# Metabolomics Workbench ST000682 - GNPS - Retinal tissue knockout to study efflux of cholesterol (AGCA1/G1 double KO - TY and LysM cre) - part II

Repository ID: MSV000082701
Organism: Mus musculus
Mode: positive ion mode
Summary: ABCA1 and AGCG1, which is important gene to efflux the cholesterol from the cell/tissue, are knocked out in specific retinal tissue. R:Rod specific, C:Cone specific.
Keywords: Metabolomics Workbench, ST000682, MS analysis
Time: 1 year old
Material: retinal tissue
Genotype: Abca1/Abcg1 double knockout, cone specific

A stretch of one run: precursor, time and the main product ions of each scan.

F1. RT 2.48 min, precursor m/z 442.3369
59.052 (130), 183.104 (115), 309.226 (333), 311.294 (727), 321.211 (283), 326.305 (410), 326.324 (159), 339.217 (361), 339.235 (169), 407.310 (141), 425.302 (120), 430.306 (175), 430.384 (999), 442.342 (112)

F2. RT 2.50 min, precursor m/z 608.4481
239.145 (31), 435.369 (47), 452.392 (116), 457.352 (999), 604.317 (466), 604.430 (29), 608.443 (216)

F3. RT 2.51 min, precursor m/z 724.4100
88.113 (204), 659.287 (39), 695.361 (780), 724.411 (999)

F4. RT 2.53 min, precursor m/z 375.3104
149.023 (461), 205.089 (48), 279.093 (23), 279.161 (66), 301.143 (999), 301.229 (32), 315.224 (39), 317.122 (89), 317.182 (29), 317.313 (25), 357.300 (101)

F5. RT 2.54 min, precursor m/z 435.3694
149.022 (999), 167.035 (96), 195.126 (116), 239.146 (49), 251.050 (30), 279.163 (109), 301.142 (523), 327.211 (39), 327.228 (63), 357.288 (53), 391.219 (51), 391.283 (131), 391.317 (50), 391.338 (41)

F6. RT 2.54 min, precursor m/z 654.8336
337.023 (40), 393.086 (40), 469.117 (22), 525.179 (125), 526.182 (46), 581.242 (451), 582.246 (225), 637.303 (999), 638.308 (762)

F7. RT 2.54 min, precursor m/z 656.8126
337.024 (74), 393.086 (77), 469.117 (41), 525.180 (225), 526.182 (99), 581.244 (653), 582.246 (359), 583.247 (89), 637.306 (999), 638.310 (510), 639.311 (302), 640.314 (50), 654.327 (126)

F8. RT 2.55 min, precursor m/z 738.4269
102.091 (23), 102.128 (226), 525.173 (25), 581.240 (181), 582.250 (37), 583.249 (34), 637.302 (378), 638.305 (55), 639.309 (81), 659.286 (276), 675.260 (999), 738.417 (937)

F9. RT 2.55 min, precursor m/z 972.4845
581.242 (134), 582.242 (24), 637.304 (999), 638.311 (206), 654.331 (420), 655.334 (72), 656.808 (21), 675.263 (56), 738.422 (87), 972.478 (144)

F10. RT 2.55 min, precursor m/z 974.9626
581.242 (177), 582.243 (27), 637.305 (999), 638.310 (190), 639.311 (21), 654.332 (146), 655.332 (30), 659.285 (290), 660.289 (54), 972.478 (93), 972.978 (56), 974.954 (68)

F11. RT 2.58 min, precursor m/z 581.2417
263.128 (47), 307.120 (24), 337.024 (61), 393.086 (55), 397.201 (67), 411.180 (54), 413.324 (56), 469.119 (32), 525.174 (197), 531.274 (887), 569.224 (314), 581.243 (999)

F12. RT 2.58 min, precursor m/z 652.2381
337.023 (101), 393.085 (64), 397.208 (32), 413.324 (21), 469.120 (55), 525.181 (218), 531.274 (530), 569.232 (154), 581.244 (999), 635.296 (92)

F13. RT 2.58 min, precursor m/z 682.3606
337.023 (65), 393.083 (53), 397.208 (40), 411.185 (33), 469.116 (39), 525.179 (145), 531.277 (451), 569.234 (121), 581.244 (999), 635.289 (163), 637.298 (24), 637.325 (34), 652.315 (43), 682.364 (650)

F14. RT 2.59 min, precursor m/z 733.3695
97.075 (80), 393.086 (54), 397.200 (65), 469.117 (68), 525.183 (156), 531.274 (474), 569.239 (112), 581.246 (812), 635.298 (141), 637.312 (162), 682.366 (981), 710.399 (999), 710.453 (55), 733.364 (39)

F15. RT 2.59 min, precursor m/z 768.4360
132.113 (32), 132.138 (277), 337.021 (24), 531.278 (90), 581.246 (251), 582.251 (45), 637.306 (84), 638.308 (186), 682.362 (289), 710.395 (267), 733.361 (32), 733.464 (32), 739.414 (999), 768.439 (108)

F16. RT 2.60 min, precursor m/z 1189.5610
397.203 (55), 411.182 (27), 531.276 (999), 548.299 (109), 553.257 (373), 637.308 (59), 739.423 (40), 1184.608 (456), 1189.554 (362)

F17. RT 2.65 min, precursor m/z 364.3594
89.061 (96), 133.086 (53), 151.097 (999), 282.280 (69), 347.316 (290)

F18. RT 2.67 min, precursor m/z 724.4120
88.113 (152), 695.362 (157), 722.104 (8), 724.411 (999)

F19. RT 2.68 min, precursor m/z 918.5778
581.245 (78), 637.307 (336), 724.412 (999), 918.580 (304)

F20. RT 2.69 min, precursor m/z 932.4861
581.242 (125), 637.305 (999), 654.333 (439), 724.410 (95), 918.576 (107), 932.486 (102)

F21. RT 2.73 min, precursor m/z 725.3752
88.113 (227), 89.116 (39), 337.024 (56), 393.090 (80), 469.118 (60), 525.182 (334), 581.245 (999), 637.308 (970), 654.333 (49)

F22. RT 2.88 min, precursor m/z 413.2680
149.023 (27), 212.236 (40), 247.054 (32), 274.975 (40), 281.189 (23), 292.984 (33), 298.276 (114), 301.142 (999), 317.119 (79), 317.191 (25), 341.095 (127), 358.294 (582), 358.366 (369), 413.267 (260)

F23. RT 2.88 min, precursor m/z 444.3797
59.063 (367), 247.062 (32), 298.285 (38), 301.140 (999), 317.113 (75), 341.098 (117), 341.305 (36), 358.213 (39), 358.298 (544), 358.367 (383), 413.267 (389), 413.318 (144), 413.369 (35), 444.377 (98)

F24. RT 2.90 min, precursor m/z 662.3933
419.188 (32), 466.327 (66), 553.253 (999), 633.350 (123), 633.393 (88), 633.457 (21), 662.396 (106)

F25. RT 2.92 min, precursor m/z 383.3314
149.024 (101), 181.127 (63), 279.092 (90), 301.137 (425), 311.294 (538), 337.212 (167), 353.325 (47), 353.350 (108), 366.134 (51), 366.221 (46), 366.236 (55), 366.263 (277), 370.367 (538), 383.330 (999)

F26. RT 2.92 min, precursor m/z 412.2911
149.022 (225), 195.122 (205), 236.164 (252), 250.180 (608), 266.173 (250), 301.142 (355), 311.289 (156), 311.305 (139), 366.265 (200), 370.366 (322), 383.333 (999), 391.342 (195), 406.294 (125), 408.307 (334)

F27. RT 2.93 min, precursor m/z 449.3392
59.063 (774), 149.025 (146), 195.120 (192), 236.159 (405), 250.176 (654), 301.140 (313), 311.289 (426), 366.262 (197), 370.364 (231), 383.328 (999), 391.348 (308), 395.262 (260), 408.315 (558), 408.364 (167)

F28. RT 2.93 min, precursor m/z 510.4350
133.085 (208), 195.120 (211), 236.164 (310), 250.173 (382), 301.138 (222), 311.290 (273), 370.368 (349), 383.328 (619), 408.302 (249), 408.323 (251), 412.294 (296), 449.345 (347), 493.404 (373), 510.434 (999)

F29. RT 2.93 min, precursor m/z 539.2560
159.080 (684), 184.074 (163), 250.178 (147), 283.178 (128), 301.144 (130), 370.368 (169), 383.320 (139), 383.337 (212), 408.307 (195), 449.356 (159), 493.407 (310), 510.361 (360), 510.434 (591), 539.253 (999)

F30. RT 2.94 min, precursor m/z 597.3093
59.062 (159), 159.079 (65), 383.331 (35), 455.138 (59), 483.196 (85), 493.413 (67), 510.352 (42), 510.442 (74), 539.254 (633), 556.281 (51), 556.439 (43), 569.231 (999), 569.400 (164), 597.305 (599)

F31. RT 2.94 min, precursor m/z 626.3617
88.113 (196), 159.080 (47), 455.137 (132), 483.192 (99), 493.415 (74), 510.416 (42), 510.451 (68), 539.258 (794), 556.271 (68), 556.465 (49), 569.232 (992), 569.401 (291), 597.306 (999), 626.362 (526)

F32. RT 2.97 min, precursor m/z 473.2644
59.063 (80), 88.113 (139), 149.023 (999), 167.033 (135), 279.159 (67), 284.298 (194), 312.303 (26), 357.276 (22), 357.292 (20), 371.370 (22), 391.286 (195), 473.267 (64)

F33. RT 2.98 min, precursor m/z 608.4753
229.002 (59), 309.279 (250), 379.115 (28), 411.176 (25), 435.169 (279), 531.274 (477), 545.278 (89), 589.329 (999), 591.447 (77)

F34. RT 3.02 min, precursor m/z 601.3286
71.062 (40), 263.127 (79), 279.166 (24), 280.165 (30), 307.122 (33), 397.200 (119), 411.183 (70), 468.404 (33), 531.276 (999), 548.299 (81), 576.339 (102), 576.377 (27), 576.404 (26), 576.457 (26)

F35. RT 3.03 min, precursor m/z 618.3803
88.113 (404), 263.127 (77), 381.206 (33), 397.203 (105), 411.188 (34), 531.275 (999), 548.304 (54), 548.390 (42), 576.337 (149), 576.446 (33), 601.320 (112), 601.408 (58), 601.460 (192), 618.375 (922)

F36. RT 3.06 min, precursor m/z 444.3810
59.063 (742), 174.153 (53), 239.150 (54), 269.245 (80), 283.261 (79), 301.140 (999), 383.249 (57), 385.330 (84), 402.358 (298), 402.392 (78), 407.337 (100), 424.329 (57), 424.354 (54), 444.380 (421)

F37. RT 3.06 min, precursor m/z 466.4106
133.084 (135), 239.150 (115), 269.241 (81), 301.144 (999), 328.223 (149), 341.241 (90), 385.334 (78), 402.354 (282), 402.374 (235), 424.299 (71), 424.362 (81), 444.377 (484), 449.377 (402), 466.416 (216)

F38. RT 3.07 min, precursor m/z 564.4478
301.141 (143), 309.276 (76), 402.242 (25), 402.359 (55), 419.183 (36), 444.311 (25), 444.378 (81), 449.383 (120), 466.415 (70), 536.351 (29), 553.252 (999), 553.362 (31), 553.404 (26), 564.455 (59)

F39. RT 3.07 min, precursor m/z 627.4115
59.063 (64), 219.174 (316), 301.139 (113), 309.279 (156), 402.348 (50), 444.365 (57), 444.389 (56), 449.382 (106), 466.411 (79), 478.382 (48), 553.252 (999), 553.316 (48), 564.445 (125), 627.411 (157)

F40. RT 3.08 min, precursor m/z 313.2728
59.060 (32), 91.055 (386), 149.023 (999), 173.096 (20), 205.085 (186), 281.245 (36), 313.269 (99)

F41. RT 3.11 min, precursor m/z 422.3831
133.085 (25), 195.123 (56), 275.256 (25), 347.296 (52), 367.282 (999), 397.326 (28), 405.359 (212), 414.270 (273), 414.330 (37), 414.438 (20), 422.386 (113)

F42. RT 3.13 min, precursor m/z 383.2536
271.261 (24), 301.142 (70), 323.229 (49), 327.078 (55), 327.289 (999), 337.137 (29), 337.210 (54), 341.237 (254), 359.246 (81), 383.257 (246)

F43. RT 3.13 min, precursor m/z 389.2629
271.259 (34), 301.142 (130), 323.226 (70), 327.081 (83), 327.290 (999), 329.245 (141), 337.214 (70), 337.302 (36), 341.235 (548), 359.246 (197), 383.206 (77), 383.255 (340), 383.328 (667), 389.259 (133)

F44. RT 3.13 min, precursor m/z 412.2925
279.093 (64), 301.142 (168), 315.228 (75), 327.073 (74), 327.291 (999), 329.243 (306), 341.236 (474), 352.316 (59), 359.250 (197), 383.259 (379), 383.328 (733), 389.256 (215), 389.303 (110), 389.407 (97)

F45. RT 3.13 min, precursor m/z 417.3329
301.149 (196), 327.078 (100), 327.289 (999), 329.248 (127), 341.238 (457), 359.251 (155), 377.339 (142), 383.259 (377), 383.331 (791), 389.248 (214), 395.361 (123), 412.304 (165), 412.461 (200), 417.337 (156)

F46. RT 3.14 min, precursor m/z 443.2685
323.225 (149), 327.221 (345), 327.289 (496), 329.243 (144), 341.237 (999), 345.229 (195), 359.250 (292), 383.247 (354), 383.332 (267), 412.302 (104), 412.450 (107), 417.264 (102), 417.329 (107), 443.269 (777)

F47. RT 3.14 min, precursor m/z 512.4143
323.231 (85), 327.220 (645), 327.283 (294), 329.242 (81), 341.236 (999), 345.228 (268), 359.247 (265), 383.258 (362), 383.329 (195), 417.338 (64), 443.267 (597), 443.324 (111), 443.359 (100), 512.414 (144)

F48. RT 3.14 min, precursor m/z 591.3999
301.141 (999), 307.265 (78), 327.217 (248), 327.286 (82), 341.237 (295), 359.243 (150), 383.253 (110), 383.324 (86), 443.270 (318), 443.326 (79), 512.417 (76), 579.295 (141), 579.329 (92), 579.379 (201)

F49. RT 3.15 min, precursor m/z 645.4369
203.141 (23), 219.174 (999), 301.142 (340), 367.284 (44), 580.374 (68), 582.244 (47), 597.323 (26), 597.398 (731), 621.333 (20), 638.308 (138), 638.432 (310)

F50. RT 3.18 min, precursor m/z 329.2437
59.063 (21), 98.987 (21), 149.022 (324), 174.990 (31), 176.980 (17), 236.168 (23), 253.199 (17), 253.221 (32), 253.255 (20), 302.143 (648), 302.204 (22), 302.307 (230), 312.284 (52), 329.243 (999)

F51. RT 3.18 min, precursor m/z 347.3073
149.023 (89), 205.014 (24), 209.078 (28), 252.995 (28), 253.251 (32), 302.144 (369), 302.306 (144), 329.147 (20), 329.161 (29), 329.189 (78), 329.242 (999), 329.291 (123), 329.314 (36), 330.005 (20)

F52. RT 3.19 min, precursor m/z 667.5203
166.021 (23), 219.173 (44), 309.209 (35), 323.225 (20), 327.220 (110), 341.237 (70), 345.232 (40), 351.309 (36), 383.246 (33), 384.188 (47), 602.357 (999), 607.498 (82), 667.518 (949)

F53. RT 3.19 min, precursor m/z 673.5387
327.221 (180), 329.242 (575), 341.236 (122), 345.232 (68), 359.247 (36), 367.282 (108), 383.251 (43), 389.262 (29), 602.357 (482), 607.498 (78), 667.519 (999), 673.535 (380)

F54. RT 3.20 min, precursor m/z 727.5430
309.211 (23), 327.220 (45), 341.237 (22), 383.247 (34), 443.268 (127), 607.498 (39), 667.518 (675), 719.561 (999), 727.544 (56)

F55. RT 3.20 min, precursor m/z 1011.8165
327.221 (76), 341.237 (27), 345.232 (30), 383.246 (37), 443.268 (94), 607.499 (23), 667.518 (999), 719.562 (303), 727.541 (118), 1011.813 (750)

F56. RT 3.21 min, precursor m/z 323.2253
56.969 (101), 67.055 (26), 71.953 (41), 157.051 (40), 159.025 (27), 191.071 (30), 215.098 (59), 221.095 (32), 233.093 (24), 250.111 (42), 250.151 (59), 250.178 (258), 250.198 (59), 323.225 (999)

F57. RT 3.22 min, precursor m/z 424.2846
301.140 (55), 323.227 (202), 341.237 (999), 359.248 (240), 364.252 (39), 383.247 (145), 401.255 (38), 413.267 (880), 413.325 (39), 424.284 (96)

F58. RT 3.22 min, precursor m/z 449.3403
59.063 (234), 301.141 (23), 323.226 (108), 341.237 (999), 359.244 (352), 364.252 (41), 367.282 (135), 383.255 (97), 389.261 (27), 401.291 (26), 413.265 (517), 424.290 (80), 449.337 (182)

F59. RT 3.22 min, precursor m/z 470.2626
323.227 (89), 327.290 (49), 341.233 (999), 359.245 (265), 364.251 (57), 367.278 (281), 383.243 (76), 383.280 (71), 389.269 (69), 413.266 (431), 424.283 (73), 449.283 (87), 449.337 (233), 470.257 (493)

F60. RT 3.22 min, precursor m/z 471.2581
323.226 (15), 341.234 (257), 359.249 (72), 367.281 (89), 381.263 (15), 383.250 (18), 383.288 (15), 389.268 (15), 401.290 (15), 413.263 (151), 413.326 (17), 424.287 (30), 449.337 (103), 471.253 (999)

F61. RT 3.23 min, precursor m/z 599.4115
219.173 (582), 220.177 (671), 221.180 (277), 341.235 (53), 367.282 (20), 413.268 (41), 470.261 (63), 471.255 (430), 545.380 (999), 582.381 (76), 599.405 (729)

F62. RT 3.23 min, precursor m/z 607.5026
219.174 (861), 220.178 (937), 221.179 (431), 301.139 (173), 323.227 (69), 329.241 (104), 341.235 (219), 359.246 (77), 470.260 (50), 471.255 (282), 545.380 (922), 582.382 (107), 599.401 (999), 607.495 (250)

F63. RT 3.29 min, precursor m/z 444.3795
59.063 (509), 324.230 (16), 341.237 (37), 342.240 (116), 359.248 (11), 360.251 (34), 384.253 (30), 409.370 (11), 427.377 (14), 444.380 (999)

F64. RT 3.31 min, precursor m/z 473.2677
59.062 (138), 88.113 (50), 301.141 (999), 337.208 (77), 337.261 (31), 337.284 (25), 441.205 (22), 441.259 (26), 441.291 (36), 441.334 (43), 441.423 (29), 473.274 (41)

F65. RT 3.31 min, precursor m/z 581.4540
59.062 (50), 154.098 (23), 301.143 (999), 302.137 (32), 337.162 (34), 337.217 (128), 441.242 (22), 441.288 (24), 441.316 (30), 441.357 (51), 441.417 (30), 473.267 (255), 473.339 (91), 473.410 (50)

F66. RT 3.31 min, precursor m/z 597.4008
219.174 (999), 301.141 (476), 302.145 (32), 337.209 (25), 473.268 (98), 473.346 (30), 580.362 (25), 581.229 (21), 581.274 (31), 581.446 (26), 597.402 (378)

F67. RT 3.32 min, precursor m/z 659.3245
353.188 (53), 393.088 (25), 525.202 (37), 581.273 (137), 637.324 (999), 654.342 (151)

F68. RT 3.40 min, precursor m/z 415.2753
119.084 (154), 147.064 (143), 149.025 (37), 150.027 (61), 151.028 (87), 207.089 (29), 241.179 (122), 259.190 (264), 281.169 (42), 371.316 (999), 388.259 (50), 388.337 (63), 388.358 (32), 415.272 (512)

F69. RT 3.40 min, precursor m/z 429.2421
59.064 (164), 241.179 (99), 259.195 (175), 281.171 (35), 302.144 (58), 371.316 (881), 388.262 (50), 388.345 (67), 398.340 (76), 411.354 (49), 415.213 (106), 415.273 (999), 415.328 (48), 429.238 (972)

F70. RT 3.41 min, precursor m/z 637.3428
165.033 (34), 337.022 (45), 353.185 (121), 371.309 (84), 371.326 (43), 393.081 (55), 415.275 (128), 429.240 (266), 429.322 (46), 429.357 (49), 478.337 (68), 478.389 (999), 525.174 (48), 581.251 (246)

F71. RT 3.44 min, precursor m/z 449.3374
59.063 (846), 301.138 (36), 385.332 (23), 391.288 (46), 413.267 (999), 425.323 (271), 425.373 (20), 449.336 (326)

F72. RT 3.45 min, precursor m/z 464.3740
74.097 (86), 301.143 (34), 385.335 (33), 391.289 (39), 413.265 (999), 425.330 (239), 449.339 (441), 464.370 (55)

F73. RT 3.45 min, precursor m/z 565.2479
223.046 (25), 279.116 (21), 301.144 (66), 385.338 (35), 391.284 (87), 413.267 (999), 413.316 (31), 425.327 (306), 449.338 (523), 464.270 (26), 464.381 (114), 565.244 (106)

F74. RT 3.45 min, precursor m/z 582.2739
215.143 (70), 223.053 (94), 279.115 (63), 301.136 (44), 413.268 (999), 425.326 (290), 449.336 (449), 453.126 (65), 464.356 (45), 464.374 (58), 509.186 (279), 565.249 (833), 565.360 (41), 565.423 (55)

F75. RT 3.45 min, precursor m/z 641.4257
219.174 (148), 223.051 (91), 279.114 (115), 391.286 (54), 413.267 (670), 425.324 (250), 449.340 (358), 453.126 (97), 464.383 (58), 509.189 (330), 565.250 (999), 582.271 (65), 582.289 (49), 641.423 (54)

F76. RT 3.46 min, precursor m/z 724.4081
88.112 (114), 219.173 (236), 223.052 (81), 279.117 (92), 301.139 (79), 413.265 (580), 425.330 (179), 449.337 (341), 453.119 (136), 509.181 (128), 509.203 (93), 565.248 (999), 582.267 (94), 641.441 (199)

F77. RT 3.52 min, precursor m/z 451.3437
59.063 (699), 60.065 (115), 60.083 (68), 149.022 (17), 150.025 (35), 173.079 (18), 181.081 (20), 368.262 (19), 391.302 (25), 392.283 (27), 409.124 (18), 433.354 (34), 433.412 (31), 451.345 (999)

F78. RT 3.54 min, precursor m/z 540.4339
165.090 (190), 189.091 (51), 191.106 (375), 207.102 (64), 209.118 (58), 211.097 (88), 235.095 (130), 253.108 (281), 271.117 (352), 451.222 (47), 451.296 (65), 451.349 (358), 523.399 (667), 540.429 (999)

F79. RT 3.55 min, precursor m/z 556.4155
133.086 (71), 165.090 (72), 177.091 (441), 191.106 (191), 211.098 (71), 251.094 (114), 253.111 (96), 269.105 (86), 271.117 (306), 371.229 (226), 521.381 (72), 523.401 (701), 539.403 (90), 540.430 (999)

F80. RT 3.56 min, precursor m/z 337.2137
59.063 (999), 149.024 (351), 205.084 (55), 279.160 (66), 293.197 (33), 310.157 (22), 310.312 (123), 337.211 (80)

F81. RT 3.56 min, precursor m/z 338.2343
59.062 (999), 60.063 (108), 60.082 (265), 101.063 (83), 149.021 (748), 205.087 (256), 256.266 (118), 275.272 (102), 279.094 (90), 279.168 (234), 293.193 (102), 296.329 (122), 310.240 (85), 310.314 (304)

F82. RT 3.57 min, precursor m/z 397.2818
279.159 (64), 301.139 (259), 310.313 (98), 337.207 (86), 338.342 (60), 355.114 (61), 355.264 (70), 365.337 (53), 365.356 (83), 381.296 (999), 381.338 (56), 383.244 (41), 383.335 (995), 397.285 (109)

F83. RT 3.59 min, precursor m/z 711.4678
59.062 (74), 219.174 (86), 301.142 (368), 381.299 (53), 383.334 (42), 413.268 (999), 423.346 (208), 475.296 (50), 478.390 (197), 492.345 (30), 492.406 (56), 691.237 (42), 691.417 (139), 711.459 (37)

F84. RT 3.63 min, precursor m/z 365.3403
59.063 (93), 109.100 (200), 149.023 (102), 151.097 (73), 239.234 (59), 309.280 (57), 320.295 (193), 341.094 (722), 341.160 (107), 341.185 (59), 341.227 (86), 341.259 (71), 341.305 (999), 347.327 (66)

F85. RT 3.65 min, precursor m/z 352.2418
74.098 (97), 256.264 (104), 295.182 (48), 298.311 (576), 301.142 (999), 312.327 (357)

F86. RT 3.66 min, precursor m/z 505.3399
59.062 (158), 249.259 (32), 256.264 (31), 267.268 (272), 285.277 (102), 298.310 (260), 301.142 (443), 312.327 (198), 341.308 (999), 352.232 (27), 359.203 (98), 359.319 (593), 359.371 (45), 376.336 (164)

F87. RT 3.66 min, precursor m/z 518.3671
159.064 (195), 267.271 (187), 298.310 (336), 301.141 (442), 312.326 (168), 341.306 (999), 359.315 (561), 376.342 (162), 381.301 (143), 441.323 (65), 470.348 (61), 505.334 (162), 505.363 (80), 505.401 (106)

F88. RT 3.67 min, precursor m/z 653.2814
159.065 (32), 298.313 (29), 301.141 (64), 312.328 (28), 341.306 (146), 359.315 (86), 381.301 (36), 409.064 (27), 505.344 (58), 518.374 (42), 541.160 (102), 597.224 (264), 636.330 (222), 653.283 (999)

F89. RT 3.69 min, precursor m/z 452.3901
59.062 (44), 88.111 (27), 133.083 (79), 149.023 (999), 166.139 (49), 167.035 (31), 181.048 (42), 191.075 (29), 239.147 (174), 249.153 (68), 249.193 (53), 335.122 (133), 335.134 (155), 335.214 (39)

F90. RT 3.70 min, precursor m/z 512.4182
133.061 (106), 133.085 (229), 149.024 (999), 177.093 (263), 239.149 (234), 249.224 (97), 327.199 (435), 335.128 (738), 335.201 (128), 435.360 (138), 452.331 (87), 452.359 (80), 452.389 (241), 452.450 (87)

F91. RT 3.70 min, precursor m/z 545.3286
149.023 (180), 177.090 (301), 239.149 (194), 327.202 (628), 335.126 (449), 452.388 (165), 452.445 (109), 477.362 (155), 495.396 (158), 512.297 (115), 512.356 (634), 512.409 (999), 512.438 (222), 545.321 (512)
